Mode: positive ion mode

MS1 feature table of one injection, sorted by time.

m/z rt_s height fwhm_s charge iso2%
279.192 258 1.8e4 3 - -
239.966 258 5.5e3 4 - -
353.229 259 5.4e3 3 - -
841.866 260 3.0e3 3 - -
262.236 261 9.8e3 3 - -
199.183 261 9.3e3 3 - -
918.311 261 5.2e3 3 - -
918.495 261 4.0e3 4 - -
316.968 261 5.8e3 3 - -
360.996 261 4.7e3 2 - -
334.994 261 3.9e3 2 - -
351.008 261 3.9e3 3 - -
177.006 261 3.8e3 3 - -
229.492 261 3.7e3 2 - -
170.522 261 3.6e3 2 - -
392.035 261 3.4e3 3 - -
306.019 262 2.1e4 2 2 -
311.988 262 2.0e4 2 - -
321.004 262 1.9e4 2 - -
435.029 262 1.7e4 2 2 -
197.520 262 1.4e4 3 2 -
270.962 262 1.3e4 3 - -
434.032 262 1.3e4 2 2 -
332.999 262 1.2e4 3 - -
288.972 262 1.2e4 3 - -
360.044 262 1.1e4 3 - -
191.035 262 1.0e4 3 2 -
176.008 262 9.0e3 3 - -
174.961 262 8.5e3 2 - -
180.525 262 8.3e3 3 - -
199.024 262 8.2e3 2 2 -
144.988 262 7.7e3 3 - -
436.029 262 7.4e3 2 - -
313.985 262 6.9e3 3 - -
340.036 262 6.9e3 3 - -
323.002 262 6.2e3 2 - -
595.020 262 6.0e3 2 - -
314.987 262 5.7e3 3 - -
307.019 262 5.4e3 2 - -
344.506 262 5.3e3 2 - -
397.039 262 5.2e3 3 - -
288.027 262 4.9e3 2 - -
189.513 262 4.8e3 3 - -
345.504 262 4.5e3 2 - -
613.005 262 4.4e3 2 - -
279.209 262 4.3e3 1 - -
575.044 262 4.3e3 2 - -
290.968 262 4.3e3 3 - -
180.026 262 4.2e3 3 - -
388.991 262 4.2e3 3 - -
609.032 262 4.1e3 2 - -
345.013 262 4.0e3 3 - -
273.542 262 3.9e3 3 - -
208.029 262 3.6e3 3 - -
462.958 262 3.4e3 2 - -
597.028 262 3.3e3 2 - -
154.990 262 3.1e3 23 - -
485.973 262 3.1e3 3 - -
200.021 262 3.0e3 2 - -
371.990 262 3.3e3 2 - -
782.574 262 3.2e3 3 - -
168.000 262 3.2e3 2 - -
761.590 263 4.8e3 8 - -
246.151 264 8.3e3 4 - -
216.101 265 3.6e3 3 - -
181.085 265 3.9e3 2 - -
272.933 266 6.6e3 3 - -
210.185 266 3.4e3 3 - -
219.896 266 3.1e3 8 - -
627.535 266 3.2e3 17 - -
657.233 268 3.6e3 5 - -
126.989 269 3.6e3 18 - -
241.981 271 2.0e4 3 - -
151.035 271 8.3e3 106 - -
280.099 271 6.4e3 2 - -
273.955 271 5.5e3 19 - -
216.950 271 4.6e3 68 - -
255.945 272 1.1e4 30 - -
557.221 274 7.0e3 2 1 -
90.525 275 3.7e3 6 - -
287.173 276 9.0e3 3 - -
265.190 276 3.8e3 2 - -
316.247 277 4.4e3 2 - -
367.136 278 4.4e3 3 - -
126.989 278 4.1e3 11 - -
301.076 280 3.9e3 43 - -
279.092 280 1.1e4 66 1 -
147.034 281 3.1e3 6 - -
761.589 281 4.0e3 21 - -
126.993 282 3.6e3 3 - -
271.184 282 8.6e3 3 - -
782.565 283 5.4e3 5 1 -
292.153 284 1.4e4 3 - -
786.599 285 3.4e3 46 - -
165.046 285 5.6e3 142 - -
399.769 285 3.6e3 37 - -
156.041 285 7.4e3 317 - -
236.999 286 4.6e3 45 - -
147.035 286 3.4e3 18 - -
167.548 286 3.5e3 52 - -
